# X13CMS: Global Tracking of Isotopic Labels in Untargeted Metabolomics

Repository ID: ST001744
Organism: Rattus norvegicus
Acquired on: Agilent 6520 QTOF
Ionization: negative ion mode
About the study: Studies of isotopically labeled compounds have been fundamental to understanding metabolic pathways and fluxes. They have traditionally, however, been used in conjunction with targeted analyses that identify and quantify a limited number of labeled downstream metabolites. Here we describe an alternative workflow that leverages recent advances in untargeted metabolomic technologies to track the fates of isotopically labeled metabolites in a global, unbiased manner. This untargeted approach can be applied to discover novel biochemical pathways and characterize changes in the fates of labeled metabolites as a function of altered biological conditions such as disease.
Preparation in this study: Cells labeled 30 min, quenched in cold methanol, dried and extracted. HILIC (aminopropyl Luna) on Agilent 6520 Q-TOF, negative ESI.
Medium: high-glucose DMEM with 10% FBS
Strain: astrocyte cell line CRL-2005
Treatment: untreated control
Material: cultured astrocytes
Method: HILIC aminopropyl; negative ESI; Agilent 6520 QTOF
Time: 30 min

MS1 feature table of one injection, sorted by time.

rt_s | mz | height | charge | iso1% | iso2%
577 | 391.137 | 2.6e3 | - | - | -
578 | 262.084 | 3.2e3 | - | - | -
578 | 87.023 | 2.8e3 | - | - | -
579 | 170.997 | 3.4e3 | - | - | -
579 | 281.147 | 6.4e3 | - | - | -
579 | 422.181 | 2.8e3 | - | - | -
580 | 298.147 | 4.3e3 | - | - | -
580 | 262.081 | 3.2e3 | - | - | -
582 | 270.063 | 3.0e3 | - | - | -
584 | 297.135 | 7.6e3 | - | - | -
584 | 380.147 | 2.6e3 | - | - | -
585 | 110.976 | 3.3e3 | - | - | -
585 | 243.065 | 2.4e3 | - | - | -
587 | 355.066 | 6.2e3 | - | - | -
588 | 262.086 | 3.0e3 | - | - | -
588 | 388.118 | 2.4e3 | - | - | -
589 | 274.071 | 2.7e3 | - | - | -
589 | 388.187 | 2.4e3 | - | - | -
591 | 158.033 | 2.6e3 | - | - | -
591 | 157.000 | 2.4e3 | - | - | -
592 | 260.990 | 2.8e3 | - | - | -
594 | 135.045 | 9.1e3 | - | - | -
594 | 269.145 | 3.8e3 | - | - | -
594 | 204.071 | 3.6e3 | - | - | -
594 | 247.161 | 2.4e3 | - | - | -
596 | 324.133 | 3.3e3 | - | - | -
596 | 366.134 | 3.1e3 | - | - | -
598 | 213.075 | 4.1e3 | - | - | -
599 | 173.019 | 4.4e3 | - | - | -
599 | 313.121 | 3.5e3 | - | - | -
601 | 337.119 | 2.5e3 | - | - | -
602 | 145.032 | 5.7e3 | - | - | -
602 | 225.072 | 2.7e3 | - | - | -
602 | 168.064 | 2.5e3 | - | - | -
604 | 198.074 | 8.3e3 | - | - | -
604 | 200.079 | 4.6e3 | - | - | -
606 | 346.132 | 5.6e3 | - | - | -
607 | 276.079 | 2.7e3 | - | - | -
608 | 247.076 | 3.5e3 | - | - | -
608 | 317.156 | 3.5e3 | - | - | -
608 | 366.136 | 2.3e3 | - | - | -
609 | 356.110 | 9.1e3 | - | - | -
610 | 362.120 | 4.0e3 | - | - | -
610 | 294.086 | 4.4e3 | - | - | -
612 | 379.147 | 1.2e4 | - | - | -
615 | 288.100 | 3.0e3 | - | - | -
615 | 419.137 | 2.6e3 | - | - | -
616 | 380.149 | 3.4e3 | - | - | -
616 | 338.103 | 2.7e3 | - | - | -
616 | 168.066 | 2.3e3 | - | - | -
617 | 310.135 | 4.3e3 | - | - | -
617 | 263.068 | 3.8e3 | - | - | -
617 | 323.106 | 3.2e3 | - | - | -
618 | 355.069 | 3.4e3 | - | - | -
620 | 247.074 | 3.5e3 | - | - | -
620 | 321.076 | 2.6e3 | - | - | -
621 | 202.113 | 6.0e3 | - | - | -
621 | 230.046 | 4.4e3 | - | - | -
621 | 246.076 | 3.0e3 | - | - | -
621 | 256.132 | 2.7e3 | - | - | -
622 | 363.100 | 6.4e3 | - | - | -
622 | 96.978 | 2.4e3 | - | - | -
624 | 242.051 | 7.4e3 | - | - | -
624 | 331.120 | 4.3e3 | - | - | -
625 | 188.036 | 4.1e3 | - | - | -
626 | 422.169 | 2.6e3 | - | - | -
626 | 269.134 | 2.4e3 | - | - | -
627 | 345.130 | 4.4e3 | - | - | -
627 | 289.095 | 2.8e3 | - | - | -
628 | 318.110 | 2.5e3 | - | - | -
631 | 300.092 | 2.4e3 | - | - | -
632 | 315.133 | 2.7e3 | - | - | -
633 | 323.109 | 2.8e3 | - | - | -
634 | 177.028 | 6.7e3 | - | - | -
634 | 330.114 | 6.7e3 | - | - | -
634 | 313.121 | 3.3e3 | - | - | -
635 | 233.149 | 8.3e3 | - | - | -
635 | 297.119 | 6.5e3 | - | - | -
635 | 101.056 | 3.1e3 | - | - | -
636 | 405.119 | 5.1e3 | - | - | -
636 | 318.105 | 2.4e3 | - | - | -
637 | 226.070 | 2.6e3 | - | - | -
638 | 214.061 | 3.0e3 | - | - | -
639 | 194.067 | 5.0e3 | - | - | -
639 | 236.088 | 4.7e3 | - | - | -
640 | 404.140 | 4.0e3 | - | - | -
640 | 145.038 | 2.7e3 | - | - | -
640 | 421.160 | 7.5e3 | - | - | -
640 | 323.108 | 2.5e3 | - | - | -
641 | 360.115 | 1.2e4 | - | - | -
641 | 411.146 | 7.6e3 | - | - | -
641 | 265.121 | 5.2e3 | - | - | -
641 | 331.113 | 3.3e3 | - | - | -
642 | 418.139 | 5.8e3 | - | - | -
642 | 396.097 | 3.8e3 | - | - | -
642 | 419.150 | 3.8e3 | - | - | -
644 | 300.088 | 2.9e3 | - | - | -
644 | 294.091 | 2.8e3 | - | - | -
644 | 362.125 | 2.6e3 | - | - | -
645 | 387.203 | 3.7e3 | - | - | -
